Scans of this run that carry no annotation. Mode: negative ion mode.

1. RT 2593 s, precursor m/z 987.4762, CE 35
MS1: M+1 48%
969.477 , 100; 957.532 , 65; 970.462 , 43; 759.421 , 37; 958.601 , 33; 649.465 , 28; 631.412 , 20; 551.413 , 12; 666.459 , 11; 760.504 , 11; 939.516 , 10; 662.437 , 10; 632.376 , 9; 735.465 , 9; 729.411 , 8; 940.513 , 8; 650.548 , 8; 951.503 , 7; 548.389 , 6; 753.414 , 6; 438.455 , 5; 337.295 , 5; 324.349 , 4; 667.480 , 4; 741.378 , 4; 952.507 , 4; 663.358 , 3; 552.573 , 3; 421.342 , 3; 742.401 , 3; 403.353 , 3; 971.565 , 3; 730.448 , 3; 648.769 , 3; 736.523 , 2; 323.392 , 2

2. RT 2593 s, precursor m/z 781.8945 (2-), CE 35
767.098 , 100; 631.466 , 81; 758.148 , 35; 659.924 , 30; 674.912 , 24; 666.729 , 21; 683.882 , 16; 675.622 , 9; 666.099 , 9; 716.410 , 9; 1176.595 , 8; 657.538 , 8; 369.326 , 7; 761.028 , 7; 773.112 , 7; 1263.659 , 7; 669.082 , 6; 622.826 , 6; 701.508 , 5; 764.134 , 5; 660.542 , 5; 610.382 , 5; 553.289 , 4; 640.754 , 4; 651.600 , 3; 581.937 , 3; 1177.583 , 3; 1146.531 , 3; 717.174 , 3; 875.402 , 3; 624.366 , 2; 684.634 , 2; 663.135 , 2; 618.776 , 2; 1264.717 , 2; 745.922 , 2

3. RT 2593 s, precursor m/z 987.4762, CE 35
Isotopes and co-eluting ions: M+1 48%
970.488 , 100; 958.543 , 66; 971.470 , 43; 760.448 , 29; 959.579 , 25; 650.376 , 20; 632.314 , 16; 649.383 , 12; 940.442 , 11; 759.375 , 10; 667.450 , 9; 551.375 , 8; 761.455 , 8; 663.451 , 8; 552.404 , 7; 651.500 , 7; 631.341 , 6; 941.496 , 6; 666.509 , 6; 633.417 , 6; 952.556 , 5; 737.351 , 5; 730.454 , 5; 736.384 , 5; 549.387 , 5; 891.556 , 5; 436.293 , 5; 729.378 , 4; 892.626 , 4; 754.497 , 4; 742.349 , 4; 324.205 , 3; 307.203 , 3; 438.308 , 3; 421.174 , 3; 953.594 , 3

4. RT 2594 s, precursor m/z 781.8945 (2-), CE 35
767.198 , 100; 631.640 , 98; 758.256 , 34; 675.077 , 30; 659.942 , 24; 666.377 , 23; 684.223 , 19; 767.962 , 16; 660.729 , 14; 667.145 , 13; 761.124 , 11; 716.591 , 9; 669.297 , 8; 773.237 , 8; 610.199 , 8; 369.234 , 7; 1176.638 , 7; 1263.603 , 6; 632.583 , 6; 1177.646 , 6; 758.949 , 6; 623.115 , 6; 764.208 , 5; 640.629 , 4; 624.392 , 4; 553.557 , 4; 657.426 , 4; 651.728 , 3; 1264.678 , 3; 582.386 , 3; 875.508 , 3; 639.230 , 3; 717.518 , 2; 618.997 , 2; 701.799 , 2; 658.081 , 2

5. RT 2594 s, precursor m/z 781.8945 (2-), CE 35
631.666 , 100; 766.961 , 62; 767.586 , 45; 660.215 , 41; 666.567 , 38; 758.199 , 35; 675.166 , 29; 684.128 , 16; 761.252 , 10; 369.279 , 9; 773.102 , 9; 716.407 , 8; 1263.709 , 7; 1176.541 , 7; 657.897 , 7; 669.150 , 6; 553.609 , 6; 763.955 , 5; 1264.701 , 5; 1177.518 , 5; 624.783 , 4; 701.572 , 4; 764.594 , 4; 717.049 , 4; 632.559 , 4; 759.063 , 3; 622.881 , 3; 875.521 , 3; 610.485 , 3; 752.288 , 3; 667.570 , 3; 746.377 , 3; 640.482 , 2; 566.223 , 2; 685.187 , 2; 751.120 , 2

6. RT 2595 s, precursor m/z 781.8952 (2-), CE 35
631.430 , 100; 767.005 , 100; 659.986 , 42; 757.995 , 39; 666.514 , 37; 675.040 , 32; 767.633 , 26; 683.962 , 23; 716.501 , 17; 761.136 , 16; 632.067 , 14; 1263.717 , 11; 1176.596 , 10; 369.216 , 9; 669.079 , 8; 657.507 , 8; 758.603 , 8; 763.878 , 6; 772.986 , 6; 610.438 , 6; 701.607 , 5; 752.134 , 5; 581.936 , 5; 745.913 , 4; 623.102 , 4; 658.124 , 3; 1264.650 , 3; 875.543 , 3; 707.453 , 3; 644.481 , 3; 651.485 , 3; 1107.725 , 3; 553.285 , 3; 684.683 , 3; 1158.598 , 3; 1177.551 , 3

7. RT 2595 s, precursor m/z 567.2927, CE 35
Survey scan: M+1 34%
324.221 , 100; 452.335 , 51; 523.452 , 4; 342.328 , 3; 228.180 , 3; 280.206 , 3; 183.103 , 1; 434.405 , 1

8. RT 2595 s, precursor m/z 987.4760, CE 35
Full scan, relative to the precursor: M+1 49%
970.474 , 100; 958.473 , 64; 971.461 , 41; 760.398 , 31; 959.564 , 27; 650.410 , 18; 632.447 , 13; 649.441 , 12; 667.475 , 11; 759.415 , 10; 761.499 , 9; 940.414 , 9; 631.426 , 7; 651.518 , 7; 891.546 , 7; 666.601 , 7; 941.496 , 7; 552.356 , 7; 952.457 , 6; 730.521 , 6; 551.383 , 6; 754.520 , 5; 663.442 , 5; 742.436 , 5; 736.400 , 5; 436.447 , 4; 662.420 , 4; 439.411 , 3; 633.528 , 3; 324.237 , 3; 972.550 , 3; 421.254 , 3; 549.367 , 3; 953.528 , 3; 548.416 , 3; 731.611 , 3

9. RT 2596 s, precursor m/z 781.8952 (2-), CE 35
767.553 , 100; 631.877 , 62; 660.551 , 30; 758.347 , 25; 667.078 , 21; 675.334 , 19; 684.398 , 15; 768.509 , 11; 659.918 , 10; 759.014 , 9; 369.201 , 9; 666.357 , 8; 657.816 , 8; 761.460 , 7; 764.845 , 6; 675.965 , 6; 1264.478 , 5; 716.944 , 5; 1177.909 , 5; 669.572 , 5; 1177.001 , 4; 773.521 , 4; 876.340 , 3; 702.064 , 3; 623.411 , 3; 632.870 , 3; 610.882 , 2; 581.955 , 2; 717.675 , 2; 650.691 , 2; 664.318 , 2; 774.148 , 2; 746.390 , 2; 658.821 , 2; 553.255 , 2; 762.353 , 2

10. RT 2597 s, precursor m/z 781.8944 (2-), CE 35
767.165 , 100; 631.413 , 84; 758.065 , 37; 660.054 , 37; 675.049 , 34; 666.330 , 25; 684.034 , 16; 632.021 , 16; 760.947 , 10; 1176.514 , 9; 666.989 , 9; 1263.691 , 8; 657.443 , 7; 716.429 , 7; 553.310 , 7; 764.518 , 6; 701.428 , 6; 772.969 , 6; 668.890 , 5; 369.303 , 5; 746.013 , 4; 763.863 , 4; 875.519 , 4; 623.019 , 4; 610.587 , 3; 658.134 , 3; 674.168 , 3; 717.033 , 3; 707.567 , 3; 1107.638 , 2; 565.920 , 2; 1146.574 , 2; 238.165 , 2; 732.476 , 2; 651.392 , 2; 1177.471 , 2

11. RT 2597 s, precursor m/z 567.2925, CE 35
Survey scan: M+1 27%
324.204 , 100; 452.263 , 52; 280.218 , 3; 228.192 , 2; 342.186 , 2; 523.477 , 2; 183.119 , 2

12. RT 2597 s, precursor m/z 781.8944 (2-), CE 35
631.646 , 100; 766.968 , 70; 767.699 , 57; 660.163 , 45; 666.630 , 40; 758.174 , 40; 674.939 , 25; 684.171 , 23; 675.655 , 16; 773.279 , 9; 1176.625 , 9; 764.325 , 8; 760.933 , 8; 623.056 , 7; 669.237 , 7; 1263.624 , 6; 632.579 , 6; 761.621 , 6; 369.240 , 6; 553.571 , 6; 582.054 , 5; 1177.703 , 5; 716.360 , 5; 701.589 , 4; 639.230 , 4; 657.531 , 4; 661.073 , 4; 1264.630 , 4; 651.720 , 4; 717.270 , 3; 624.305 , 3; 640.444 , 3; 658.227 , 3; 1146.633 , 3; 736.072 , 2; 611.259 , 2

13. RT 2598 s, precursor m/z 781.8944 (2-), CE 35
631.642 , 100; 767.668 , 93; 766.960 , 77; 660.146 , 52; 675.272 , 47; 758.241 , 45; 684.170 , 34; 666.360 , 29; 667.109 , 26; 632.423 , 25; 773.263 , 23; 761.387 , 17; 716.765 , 14; 661.027 , 11; 657.798 , 10; 369.263 , 10; 759.065 , 9; 676.012 , 8; 1176.539 , 8; 669.254 , 8; 553.802 , 7; 1263.651 , 7; 610.450 , 7; 764.748 , 7; 1177.680 , 6; 685.038 , 6; 651.713 , 5; 1264.707 , 5; 763.977 , 5; 701.657 , 4; 717.639 , 4; 640.535 , 3; 746.314 , 3; 707.969 , 3; 751.182 , 3; 875.632 , 3

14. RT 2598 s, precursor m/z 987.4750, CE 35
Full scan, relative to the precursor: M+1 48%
970.460 , 100; 958.485 , 61; 971.536 , 58; 760.428 , 31; 959.489 , 28; 650.379 , 22; 632.500 , 17; 759.615 , 14; 649.398 , 11; 663.367 , 11; 551.419 , 11; 552.528 , 10; 891.663 , 9; 651.494 , 9; 667.482 , 8; 761.427 , 8; 631.440 , 7; 940.706 , 7; 730.516 , 7; 952.442 , 6; 436.381 , 5; 662.390 , 4; 439.310 , 4; 939.960 , 4; 633.415 , 4; 941.538 , 4; 926.644 , 4; 324.250 , 4; 742.457 , 4; 666.541 , 4; 337.214 , 4; 972.639 , 4; 927.640 , 4; 438.380 , 4; 731.404 , 3; 735.969 , 3

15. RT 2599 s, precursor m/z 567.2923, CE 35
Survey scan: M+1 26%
324.202 , 100; 452.347 , 52; 523.331 , 3; 342.212 , 2; 228.095 , 2; 280.285 , 2; 183.052 , 1

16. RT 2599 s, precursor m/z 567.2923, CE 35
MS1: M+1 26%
324.221 , 100; 452.293 , 63; 325.349 , 24; 453.322 , 15; 523.423 , 4; 228.241 , 2; 524.310 , 2; 280.352 , 2; 342.245 , 2; 242.092 , 1; 183.113 , 1

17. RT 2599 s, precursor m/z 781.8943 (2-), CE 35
767.421 , 100; 631.777 , 94; 660.461 , 56; 758.512 , 42; 666.741 , 36; 675.291 , 30; 632.536 , 19; 768.102 , 18; 684.268 , 15; 764.545 , 12; 761.421 , 11; 667.477 , 9; 773.668 , 9; 369.342 , 9; 676.051 , 8; 657.805 , 8; 716.705 , 8; 553.842 , 8; 1177.658 , 7; 669.492 , 6; 1264.626 , 6; 1176.689 , 6; 661.495 , 5; 658.577 , 5; 623.192 , 5; 1147.609 , 4; 772.967 , 4; 1108.681 , 4; 640.771 , 4; 685.114 , 4; 624.663 , 4; 1263.716 , 3; 1178.796 , 3; 610.761 , 3; 707.858 , 3; 702.164 , 3

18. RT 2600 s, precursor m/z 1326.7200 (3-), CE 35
1957.563 , 100; 930.822 , 39; 1972.013 , 23; 1970.933 , 20; 1944.049 , 19; 1222.457 , 18; 1003.873 , 14; 985.316 , 14; 995.075 , 13; 921.849 , 13; 1153.696 , 12; 559.455 , 10; 1874.014 , 9; 1306.431 , 9; 1312.246 , 8; 1223.277 , 8; 1515.808 , 7; 1989.907 , 7; 881.988 , 7; 901.202 , 7; 882.699 , 7; 1058.304 , 7; 994.409 , 6; 986.216 , 6; 931.714 , 5; 900.123 , 5; 1973.111 , 5; 922.662 , 5; 1875.133 , 5; 1700.819 , 5; 1043.761 , 4; 560.430 , 4; 1863.021 , 4; 1213.421 , 3; 1954.031 , 3; 1516.909 , 3

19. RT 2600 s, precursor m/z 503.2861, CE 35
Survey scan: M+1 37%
227.100 , 100; 275.135 , 16; 485.345 , 9; 459.375 , 5; 292.227 , 4; 372.293 , 3; 340.285 , 3; 241.153 , 2; 354.195 , 2; 209.167 , 2; 167.131 , 2; 346.213 , 2; 181.014 , 1; 293.184 , 1; 228.224 , 1; 231.098 , 1

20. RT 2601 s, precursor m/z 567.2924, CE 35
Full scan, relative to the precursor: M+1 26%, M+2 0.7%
324.236 , 100; 452.256 , 59; 325.221 , 22; 453.296 , 13; 280.239 , 3; 228.155 , 2; 342.247 , 2; 523.375 , 2; 183.066 , 1; 524.444 , 1; 242.158 , 1

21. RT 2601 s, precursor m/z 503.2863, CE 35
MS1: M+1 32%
227.218 , 100; 275.199 , 16; 459.461 , 6; 183.186 , 6; 372.294 , 5; 485.402 , 5; 340.346 , 4; 292.179 , 2; 248.229 , 2; 167.166 , 2; 209.158 , 2; 168.966 , 1; 241.240 , 1; 181.117 , 1

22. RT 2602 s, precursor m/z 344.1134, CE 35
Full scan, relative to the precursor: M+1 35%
282.175 , 100; 300.145 , 88; 192.141 , 21; 238.162 , 19; 180.018 , 15; 163.144 , 9; 162.201 , 4; 326.214 , 3; 208.037 , 2; 119.013 , 2; 176.091 , 2; 135.092 , 1

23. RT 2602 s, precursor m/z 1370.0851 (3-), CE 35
1327.068 , 100; 995.850 , 52; 1060.094 , 52; 1971.985 , 36; 1973.039 , 29; 1059.460 , 29; 1287.868 , 27; 946.669 , 26; 1197.309 , 25; 986.665 , 23; 1284.781 , 20; 1348.287 , 20; 1321.426 , 20; 1355.965 , 20; 1971.021 , 17; 1327.733 , 14; 997.351 , 14; 995.092 , 13; 858.716 , 13; 1069.392 , 13; 1286.604 , 12; 1974.919 , 12; 1039.420 , 11; 1322.153 , 10; 1338.041 , 10; 901.250 , 10; 905.648 , 9; 987.468 , 9; 1266.151 , 9; 1191.199 , 9; 1340.580 , 9; 922.458 , 8; 1875.329 , 8; 1974.066 , 8; 1004.789 , 8; 1954.233 , 8

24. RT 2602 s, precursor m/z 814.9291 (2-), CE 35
608.468 , 100; 1003.514 , 68; 703.388 , 42; 908.436 , 18; 606.472 , 16; 796.686 , 15; 926.542 , 12; 609.531 , 10; 1004.667 , 10; 985.689 , 10; 704.341 , 7; 797.474 , 3; 1005.667 , 3; 469.318 , 3; 590.472 , 3; 1023.549 , 3; 1100.404 , 3; 909.398 , 2; 535.542 , 2; 633.445 , 2; 511.371 , 2; 794.191 , 2; 722.095 , 1; 632.457 , 1; 835.708 , 1; 986.750 , 1; 634.492 , 1; 710.322 , 1; 927.820 , 1; 476.245 , 1; 440.635 , 1; 626.325 , 1

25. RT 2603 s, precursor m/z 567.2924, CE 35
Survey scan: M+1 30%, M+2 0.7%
324.247 , 100; 452.281 , 60; 325.329 , 20; 453.378 , 13; 228.136 , 3; 280.252 , 3; 342.232 , 3; 523.415 , 2; 524.400 , 1

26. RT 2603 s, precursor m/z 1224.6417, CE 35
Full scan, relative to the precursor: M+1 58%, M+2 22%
1194.653 , 100; 1069.640 , 94; 762.502 , 72; 1206.658 , 70; 1039.547 , 46; 518.413 , 28; 925.548 , 28; 1051.530 , 18; 1021.647 , 16; 1024.522 , 14; 829.378 , 11; 943.522 , 11; 859.530 , 11; 846.487 , 11; 1176.700 , 9; 1137.887 , 9; 607.356 , 8; 1205.950 , 7; 933.614 , 7; 1025.597 , 6; 841.421 , 5; 915.591 , 5; 955.570 , 5; 876.392 , 5; 692.424 , 5; 1007.672 , 5; 1087.328 , 5; 740.608 , 4; 675.580 , 4; 545.447 , 4; 1199.915 , 4; 858.361 , 4; 557.463 , 3; 511.507 , 3; 1132.603 , 3; 657.525 , 3

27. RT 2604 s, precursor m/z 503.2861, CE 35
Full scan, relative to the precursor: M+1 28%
227.145 , 100; 275.230 , 13; 485.161 , 6; 183.165 , 6; 459.481 , 5; 340.354 , 4; 292.286 , 3; 209.199 , 2; 353.363 , 2; 397.410 , 2; 248.024 , 1; 372.238 , 1; 241.230 , 1

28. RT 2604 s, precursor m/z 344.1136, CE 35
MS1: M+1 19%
282.160 , 100; 300.206 , 90; 192.088 , 21; 238.141 , 17; 180.065 , 14; 163.066 , 10; 161.973 , 5; 176.028 , 3; 326.241 , 2; 118.940 , 2; 227.199 , 2; 208.110 , 1

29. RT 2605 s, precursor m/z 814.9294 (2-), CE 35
608.421 , 100; 1003.472 , 65; 703.414 , 49; 1004.577 , 28; 609.499 , 27; 606.385 , 21; 908.591 , 19; 985.514 , 16; 704.480 , 13; 607.683 , 11; 511.488 , 11; 909.422 , 11; 797.673 , 9; 926.674 , 8; 986.629 , 7; 590.358 , 5; 796.804 , 5; 794.305 , 4; 1005.473 , 4; 1100.438 , 4; 634.759 , 2; 776.552 , 2; 396.306 , 2; 793.487 , 1; 785.204 , 1; 469.484 , 1; 1101.466 , 1; 1153.940 , 1; 738.424 , 1; 626.528 , 1; 836.492 , 1; 927.501 , 1; 382.280 , 1; 591.504 , 1

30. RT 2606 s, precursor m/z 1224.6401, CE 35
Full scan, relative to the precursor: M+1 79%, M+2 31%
1069.549 , 100; 1194.795 , 70; 762.448 , 64; 1206.683 , 58; 1039.667 , 36; 1194.194 , 31; 1205.960 , 31; 518.387 , 28; 925.572 , 25; 1051.568 , 19; 1199.982 , 18; 1021.524 , 15; 1024.573 , 14; 846.394 , 13; 1141.847 , 11; 943.435 , 8; 829.574 , 7; 1007.597 , 7; 859.485 , 6; 1176.674 , 6; 995.532 , 6; 955.517 , 6; 1191.001 , 5; 1126.779 , 5; 1208.664 , 5; 858.651 , 5; 837.591 , 5; 1087.474 , 5; 723.426 , 5; 1025.562 , 5; 545.483 , 5; 692.575 , 4; 973.659 , 4; 1118.371 , 4; 657.330 , 4; 933.377 , 3

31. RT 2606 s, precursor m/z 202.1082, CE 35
158.007 , 100; 130.081 , 28; 114.026 , 11; 140.002 , 6; 184.093 , 3; 86.021 , 2; 156.002 , 2

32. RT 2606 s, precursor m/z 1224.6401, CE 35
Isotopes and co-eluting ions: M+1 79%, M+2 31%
1069.562 , 100; 1194.611 , 77; 762.476 , 71; 1206.593 , 67; 1070.636 , 49; 1195.747 , 47; 1039.575 , 38; 518.413 , 33; 1207.638 , 28; 763.474 , 18; 925.525 , 17; 1021.644 , 15; 1051.553 , 15; 1040.537 , 14; 846.547 , 13; 926.615 , 11; 1024.571 , 10; 1025.630 , 10; 829.436 , 10; 943.634 , 10; 859.549 , 8; 545.479 , 8; 1137.749 , 8; 1176.604 , 7; 1087.728 , 6; 607.473 , 6; 847.631 , 6; 1052.666 , 6; 1191.808 , 5; 830.647 , 5; 933.597 , 5; 955.497 , 5; 1177.618 , 5; 1022.777 , 4; 956.684 , 4; 995.482 , 4

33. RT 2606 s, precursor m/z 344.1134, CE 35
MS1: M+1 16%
282.170 , 100; 300.156 , 98; 192.093 , 22; 238.152 , 20; 180.058 , 14; 163.056 , 9; 162.016 , 5; 176.090 , 3; 326.220 , 3; 227.068 , 3; 208.047 , 3; 220.117 , 2; 119.041 , 1; 301.237 , 1

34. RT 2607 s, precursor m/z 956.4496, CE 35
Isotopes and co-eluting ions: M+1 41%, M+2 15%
938.472 , 100; 388.224 , 96; 551.382 , 44; 712.422 , 43; 695.422 , 35; 775.453 , 24; 584.423 , 22; 533.292 , 13; 850.538 , 8; 809.588 , 8; 403.241 , 7; 668.403 , 6; 370.174 , 6; 939.532 , 6; 912.592 , 6; 895.627 , 5; 420.233 , 5; 506.361 , 4; 421.080 , 4; 665.308 , 4; 664.477 , 4; 540.511 , 3; 371.091 , 3; 514.248 , 3; 571.607 , 2; 468.312 , 2; 647.097 , 2; 574.749 , 2; 885.488 , 2; 334.268 , 2; 548.319 , 2; 562.679 , 2; 428.381 , 2; 841.209 , 2; 316.006 , 2; 534.281 , 2

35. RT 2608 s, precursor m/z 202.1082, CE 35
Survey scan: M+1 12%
158.027 , 100; 130.091 , 30; 114.085 , 11; 140.155 , 8; 184.088 , 4; 85.901 , 2; 156.132 , 1

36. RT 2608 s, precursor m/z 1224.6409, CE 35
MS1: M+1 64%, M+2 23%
1194.717 , 100; 1069.563 , 82; 1206.631 , 81; 762.488 , 55; 1039.548 , 37; 925.547 , 27; 1205.822 , 26; 518.444 , 21; 1190.739 , 18; 1024.522 , 18; 1051.558 , 16; 1199.892 , 16; 1208.899 , 14; 1141.828 , 13; 1137.705 , 12; 859.406 , 11; 1021.419 , 10; 943.524 , 10; 846.431 , 10; 829.433 , 10; 1176.548 , 10; 955.557 , 9; 1007.748 , 9; 1202.719 , 9; 1150.570 , 9; 1193.467 , 8; 1025.542 , 8; 607.418 , 7; 995.516 , 7; 1191.903 , 7; 1102.417 , 7; 1200.822 , 6; 858.507 , 6; 933.627 , 6; 1159.511 , 6; 985.842 , 5

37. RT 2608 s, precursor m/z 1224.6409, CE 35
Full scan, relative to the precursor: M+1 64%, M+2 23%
1069.535 , 100; 1194.604 , 90; 1206.656 , 69; 762.502 , 61; 1195.663 , 60; 1070.590 , 55; 1207.716 , 39; 518.351 , 34; 1039.593 , 34; 1040.565 , 28; 925.531 , 24; 763.575 , 17; 1051.690 , 15; 1024.516 , 13; 846.538 , 12; 926.538 , 11; 1021.587 , 11; 1052.708 , 10; 1025.538 , 10; 607.561 , 9; 829.429 , 8; 943.417 , 7; 519.430 , 7; 859.595 , 7; 830.702 , 6; 858.567 , 6; 955.560 , 6; 1151.632 , 6; 1088.582 , 6; 1200.751 , 6; 1127.797 , 5; 625.609 , 5; 1137.677 , 5; 1022.592 , 5; 1087.454 , 5; 1176.529 , 5

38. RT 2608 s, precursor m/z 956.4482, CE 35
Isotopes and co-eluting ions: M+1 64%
938.484 , 100; 388.299 , 72; 551.367 , 43; 695.261 , 40; 712.484 , 37; 775.512 , 30; 584.489 , 14; 809.463 , 9; 403.441 , 9; 533.268 , 7; 370.235 , 7; 371.317 , 6; 540.373 , 6; 939.440 , 6; 664.344 , 5; 912.407 , 5; 647.514 , 4; 894.502 , 4; 937.858 , 4; 668.569 , 4; 843.457 , 3; 885.777 , 3; 389.296 , 2; 650.543 , 2; 603.606 , 2; 665.270 , 2; 552.296 , 2; 648.581 , 2; 567.478 , 2; 920.519 , 2; 741.078 , 2; 770.622 , 2; 434.365 , 2; 646.608 , 2; 359.364 , 1; 506.413 , 1

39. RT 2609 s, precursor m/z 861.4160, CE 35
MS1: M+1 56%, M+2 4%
843.483 , 100; 473.300 , 32; 358.270 , 26; 712.353 , 22; 501.364 , 15; 668.473 , 10; 455.307 , 7; 799.497 , 4; 601.431 , 3; 387.198 , 2; 259.250 , 2; 630.387 , 2; 813.740 , 2; 817.280 , 2; 744.343 , 1; 502.480 , 1; 583.507 , 1; 595.579 , 1; 584.454 , 1; 297.065 , 1

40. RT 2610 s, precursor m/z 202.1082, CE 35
157.990 , 100; 130.064 , 31; 114.019 , 10; 140.057 , 7; 183.980 , 4; 86.019 , 2; 156.041 , 2

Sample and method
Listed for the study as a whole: food metagenome, blank sample
Acquired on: LTQ-FT (Thermo Fisher Scientific)
Sample: food: Cheese (Parmesan); organism: food metagenome
Dataset: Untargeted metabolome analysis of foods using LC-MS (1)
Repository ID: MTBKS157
